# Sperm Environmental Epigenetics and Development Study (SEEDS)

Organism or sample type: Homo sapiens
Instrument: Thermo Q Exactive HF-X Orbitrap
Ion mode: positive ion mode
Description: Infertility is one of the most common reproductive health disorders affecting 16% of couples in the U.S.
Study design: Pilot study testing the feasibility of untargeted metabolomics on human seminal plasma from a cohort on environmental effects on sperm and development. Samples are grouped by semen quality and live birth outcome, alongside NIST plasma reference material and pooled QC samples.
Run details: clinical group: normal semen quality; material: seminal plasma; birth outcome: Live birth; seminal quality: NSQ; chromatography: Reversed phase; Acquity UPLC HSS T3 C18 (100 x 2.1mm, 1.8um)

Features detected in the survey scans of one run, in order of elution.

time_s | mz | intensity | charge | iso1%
58 | 593.758 | 1.5e6 | - | -
59 | 125.071 | 1.4e7 | - | -
59 | 324.130 | 8.1e6 | - | -
59 | 205.121 | 7.0e6 | - | -
59 | 231.111 | 5.8e6 | - | -
59 | 178.086 | 3.2e6 | - | -
59 | 459.220 | 2.8e6 | - | -
59 | 143.082 | 1.7e6 | - | -
60 | 203.139 | 2.6e7 | - | -
60 | 144.102 | 1.5e7 | - | -
60 | 150.969 | 1.0e7 | - | -
60 | 132.958 | 9.7e6 | - | -
60 | 163.977 | 9.3e6 | - | -
60 | 102.970 | 9.1e6 | - | -
60 | 120.981 | 6.2e6 | - | -
60 | 84.960 | 5.6e6 | - | -
60 | 149.961 | 5.4e6 | - | -
60 | 136.953 | 5.3e6 | - | -
60 | 189.124 | 4.6e6 | - | -
60 | 116.986 | 4.3e6 | - | -
60 | 118.943 | 4.2e6 | - | -
60 | 164.985 | 3.7e6 | - | -
60 | 159.013 | 2.7e6 | - | -
60 | 192.033 | 2.3e6 | - | -
60 | 181.987 | 2.0e6 | - | -
60 | 227.066 | 1.9e6 | - | -
60 | 173.029 | 1.7e6 | - | -
60 | 167.972 | 1.7e6 | - | -
60 | 148.975 | 1.3e6 | - | -
60 | 177.956 | 1.3e6 | - | -
60 | 118.050 | 1.2e6 | - | -
60 | 100.112 | 1.2e6 | - | -
61 | 408.144 | 1.4e7 | - | -
61 | 139.050 | 4.9e6 | - | -
61 | 115.050 | 4.1e6 | - | -
61 | 166.086 | 3.2e6 | - | -
61 | 134.997 | 3.1e6 | - | -
61 | 155.045 | 2.1e6 | - | -
61 | 144.998 | 1.8e6 | - | -
61 | 169.011 | 1.7e6 | - | -
61 | 191.972 | 1.6e6 | - | -
61 | 382.164 | 1.5e6 | - | -
61 | 122.974 | 1.3e6 | - | -
62 | 224.624 | 1.5e7 | - | -
62 | 134.118 | 9.5e6 | 1 | 7
62 | 113.035 | 9.4e6 | - | -
62 | 129.111 | 3.5e6 | - | -
62 | 270.127 | 2.1e6 | - | -
62 | 280.139 | 1.7e6 | - | -
62 | 160.061 | 9.0e5 | - | -
63 | 174.992 | 2.0e7 | - | -
63 | 158.118 | 1.9e7 | - | -
63 | 112.051 | 1.8e7 | - | -
63 | 373.172 | 1.7e7 | 1 | 17
63 | 204.087 | 1.6e7 | 1 | 8
63 | 98.984 | 1.6e7 | - | -
63 | 113.021 | 1.4e7 | - | -
63 | 348.070 | 1.1e7 | - | -
63 | 91.039 | 9.1e6 | - | -
63 | 368.167 | 8.3e6 | - | -
63 | 138.055 | 8.1e6 | - | -
63 | 390.137 | 6.2e6 | - | -
63 | 301.114 | 6.1e6 | - | -
63 | 126.055 | 5.4e6 | - | -
63 | 176.056 | 5.1e6 | - | -
63 | 439.157 | 4.7e6 | - | -
63 | 222.097 | 4.5e6 | - | -
63 | 311.145 | 4.3e6 | - | -
63 | 102.115 | 4.1e6 | - | -
63 | 203.053 | 3.9e6 | - | -
63 | 119.018 | 3.5e6 | - | -
63 | 145.134 | 3.2e6 | - | -
63 | 104.963 | 3.2e6 | - | -
63 | 368.156 | 3.2e6 | - | -
63 | 90.948 | 3.1e6 | - | -
63 | 168.066 | 3.1e6 | - | -
63 | 99.044 | 2.5e6 | - | -
63 | 467.872 | 2.4e6 | - | -
63 | 132.026 | 2.3e6 | - | -
63 | 205.987 | 2.2e6 | - | -
63 | 176.985 | 2.1e6 | - | -
63 | 400.133 | 1.2e6 | - | -
63 | 108.958 | 1.1e6 | - | -
63 | 188.595 | 1.1e6 | - | -
63 | 161.012 | 9.2e5 | - | -
63 | 125.961 | 9.1e5 | - | -
65 | 154.061 | 4.9e6 | - | -
65 | 167.056 | 4.2e6 | - | -
65 | 185.067 | 3.0e6 | - | -
65 | 115.039 | 2.7e6 | - | -
65 | 451.660 | 1.6e6 | - | -
65 | 185.042 | 1.2e6 | - | -
66 | 395.167 | 1.6e7 | 1 | 16
66 | 142.086 | 1.1e7 | - | -
66 | 161.010 | 1.1e7 | - | -
66 | 430.193 | 7.5e6 | - | -
66 | 151.058 | 6.4e6 | - | -
66 | 359.120 | 3.9e6 | - | -
66 | 351.159 | 3.2e6 | - | -
66 | 244.129 | 2.2e6 | - | -
66 | 105.002 | 1.0e6 | - | -
66 | 262.140 | 9.9e5 | - | -
67 | 325.143 | 1.3e7 | - | -
67 | 354.662 | 7.6e6 | - | -
67 | 231.098 | 4.4e6 | - | -
67 | 200.092 | 4.3e6 | - | -
67 | 131.034 | 4.1e6 | - | -
67 | 212.509 | 4.0e6 | - | -
67 | 110.071 | 2.0e6 | - | -
67 | 215.034 | 1.6e6 | - | -
67 | 169.061 | 1.6e6 | - | -
67 | 281.627 | 1.2e6 | - | -
67 | 226.119 | 1.0e6 | - | -
67 | 305.967 | 9.2e5 | - | -
68 | 400.846 | 2.4e7 | 3 | 52
68 | 300.886 | 1.9e7 | - | -
68 | 189.039 | 1.7e7 | 1 | 8
68 | 406.146 | 1.7e7 | - | -
68 | 125.023 | 1.6e7 | - | -
68 | 393.983 | 1.5e7 | 1 | 14
68 | 253.067 | 1.3e7 | - | -
68 | 352.063 | 1.1e7 | - | -
68 | 101.023 | 1.0e7 | - | -
68 | 119.034 | 9.7e6 | - | -
68 | 105.018 | 9.6e6 | - | -
68 | 207.050 | 9.1e6 | - | -
68 | 301.137 | 8.2e6 | - | -
68 | 291.011 | 6.7e6 | - | -
68 | 215.010 | 6.6e6 | - | -
68 | 161.045 | 6.2e6 | - | -
68 | 115.003 | 5.5e6 | - | -
68 | 309.024 | 4.8e6 | - | -
68 | 385.061 | 4.1e6 | - | -
68 | 153.018 | 3.5e6 | - | -
68 | 310.113 | 3.5e6 | - | -
68 | 215.008 | 3.2e6 | - | -
68 | 268.066 | 2.9e6 | - | -
68 | 157.072 | 2.8e6 | - | -
68 | 159.018 | 2.8e6 | - | -
68 | 447.967 | 2.3e6 | - | -
68 | 88.011 | 2.3e6 | - | -
68 | 435.977 | 2.2e6 | - | -
68 | 157.017 | 2.0e6 | - | -
68 | 427.018 | 1.5e6 | - | -
68 | 282.082 | 1.4e6 | - | -
68 | 319.805 | 1.3e6 | - | -
68 | 84.021 | 1.3e6 | - | -
68 | 133.050 | 1.2e6 | - | -
68 | 274.103 | 1.2e6 | - | -
68 | 347.977 | 9.3e5 | - | -
69 | 148.043 | 8.5e6 | - | -
69 | 199.083 | 7.5e6 | - | -
69 | 181.072 | 5.9e6 | - | -
69 | 304.114 | 4.6e6 | - | -
69 | 75.044 | 3.4e6 | - | -
69 | 215.035 | 2.6e6 | - | -
69 | 157.009 | 1.7e6 | - | -
69 | 157.009 | 1.7e6 | - | -
69 | 215.004 | 1.6e6 | - | -
69 | 215.000 | 1.4e6 | - | -
69 | 447.716 | 1.4e6 | - | -
69 | 70.001 | 1.2e6 | - | -
69 | 136.076 | 9.8e5 | - | -
70 | 250.128 | 4.1e6 | - | -
70 | 247.129 | 3.7e6 | - | -
70 | 392.035 | 3.0e6 | - | -
70 | 141.041 | 2.8e6 | - | -
70 | 232.118 | 2.1e6 | - | -
70 | 465.183 | 1.3e6 | - | -
71 | 170.033 | 1.7e7 | - | -
71 | 472.695 | 1.3e7 | - | -
71 | 273.648 | 6.8e6 | - | -
71 | 480.549 | 6.7e6 | 3 | 78
71 | 186.076 | 6.6e6 | - | -
71 | 423.008 | 6.4e6 | 1 | 13
71 | 377.057 | 6.3e6 | - | -
71 | 615.035 | 3.1e6 | - | -
71 | 368.167 | 2.1e6 | - | -
71 | 190.071 | 1.6e6 | - | -
71 | 266.087 | 1.5e6 | - | -
71 | 391.146 | 1.4e6 | - | -
71 | 189.123 | 1.3e6 | - | -
71 | 232.988 | 1.2e6 | - | -
71 | 219.097 | 1.0e6 | - | -
71 | 140.071 | 1.0e6 | - | -
71 | 442.976 | 8.9e5 | - | -
72 | 438.981 | 2.1e7 | 1 | 13
72 | 315.466 | 1.6e7 | - | -
72 | 241.082 | 1.6e7 | 1 | 12
72 | 230.990 | 1.5e7 | - | -
72 | 360.664 | 8.8e6 | 2 | 28
72 | 130.050 | 8.0e6 | - | -
72 | 302.098 | 7.0e6 | - | -
72 | 428.978 | 4.4e6 | 1 | 12
72 | 409.019 | 4.2e6 | 1 | 16
72 | 240.098 | 2.7e6 | - | -
72 | 353.476 | 2.6e6 | - | -
72 | 223.071 | 1.9e6 | - | -
72 | 188.105 | 1.6e6 | - | -
72 | 180.000 | 1.5e6 | - | -
